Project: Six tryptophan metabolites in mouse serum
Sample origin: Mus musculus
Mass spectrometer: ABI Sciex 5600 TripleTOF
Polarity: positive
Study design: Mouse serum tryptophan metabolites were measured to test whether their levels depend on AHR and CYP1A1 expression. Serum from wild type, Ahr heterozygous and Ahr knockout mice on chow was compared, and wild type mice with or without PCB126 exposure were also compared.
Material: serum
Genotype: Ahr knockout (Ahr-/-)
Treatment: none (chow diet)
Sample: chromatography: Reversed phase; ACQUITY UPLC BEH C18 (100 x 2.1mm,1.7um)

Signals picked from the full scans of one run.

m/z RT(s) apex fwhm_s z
487.298 909 9.6e2 44 -
844.623 909 9.2e2 18 -
759.573 909 8.9e2 28 -
185.153 909 8.8e2 13 -
199.169 909 8.7e2 18 -
643.528 909 8.4e2 16 -
213.184 909 8.2e2 18 -
901.705 909 6.7e2 18 -
832.582 909 6.6e2 28 -
835.669 909 6.3e2 28 -
743.578 909 6.1e2 26 -
493.390 909 6.0e2 21 -
250.178 909 5.9e2 47 -
321.209 909 5.8e2 16 -
686.441 909 5.8e2 28 -
864.556 909 5.7e2 18 -
627.534 909 5.6e2 36 -
661.437 909 4.4e2 39 -
365.177 909 3.9e2 23 -
803.624 912 1.1e3 13 -
384.206 912 1.1e3 13 -
768.585 912 1.1e3 16 -
871.886 912 1.0e3 23 -
393.300 912 1.0e3 16 -
818.598 912 9.7e2 34 -
542.322 912 9.6e2 26 -
796.760 912 9.4e2 21 1
872.940 912 8.9e2 18 -
858.598 912 8.8e2 26 -
821.641 912 8.4e2 18 -
745.594 912 8.2e2 44 -
804.589 912 8.1e2 18 -
547.508 912 8.1e2 13 -
615.497 912 7.7e2 16 -
687.497 912 7.1e2 26 -
782.566 912 6.7e2 26 -
603.533 912 6.4e2 39 -
868.537 912 6.0e2 18 -
413.268 912 5.6e2 31 -
880.553 912 5.4e2 21 -
845.563 912 5.0e2 21 -
844.543 912 4.8e2 36 -
577.518 912 4.6e2 57 -
241.216 912 4.2e2 18 -
900.701 912 3.8e2 28 -
859.584 912 3.7e2 18 -
765.517 912 3.5e2 21 -
618.431 914 1.3e3 18 1
758.570 914 1.1e3 65 -
800.671 914 9.4e2 28 -
661.533 914 9.2e2 21 -
817.607 914 8.3e2 13 -
531.262 914 7.6e2 21 -
288.152 914 7.0e2 13 -
331.222 914 6.3e2 13 -
766.652 914 6.1e2 34 -
375.249 914 5.1e2 13 -
704.455 914 4.7e2 23 -
816.632 914 4.3e2 16 -
519.322 914 4.0e2 21 -
685.436 917 8.7e2 23 -
776.607 917 7.8e2 34 -
354.186 917 6.1e2 28 -
335.126 917 5.8e2 41 -
443.336 917 5.0e2 41 -
531.373 917 3.5e2 16 -
823.639 920 9.9e2 47 -
401.289 920 7.9e2 23 -
863.635 920 6.5e2 41 -
717.564 920 6.1e2 10 -
661.478 920 3.1e2 10 -
650.428 925 4.2e2 13 -
646.280 927 1.1e3 10 -
705.457 927 3.5e2 23 -
592.660 930 1.2e3 13 -
785.627 930 1.2e3 21 -
809.646 930 1.0e3 39 -
515.348 930 8.9e2 13 -
719.570 930 8.8e2 16 -
809.579 930 8.4e2 21 -
628.414 930 8.2e2 23 -
756.583 930 8.1e2 47 -
397.183 930 8.1e2 54 -
925.709 930 8.0e2 47 -
637.553 930 7.9e2 26 -
605.546 930 7.7e2 21 -
941.705 930 7.0e2 36 -
693.455 930 6.9e2 21 -
687.554 930 6.9e2 44 -
341.306 930 6.7e2 18 -
393.297 930 5.2e2 21 -
909.550 930 4.9e2 16 -
702.464 930 4.8e2 23 -
426.287 930 4.7e2 23 -
85.941 930 4.3e2 23 -
108.080 930 3.7e2 23 -
182.961 930 3.5e2 26 -
570.281 932 1.3e3 28 -
663.452 932 9.2e2 16 -
413.785 932 9.0e2 49 -
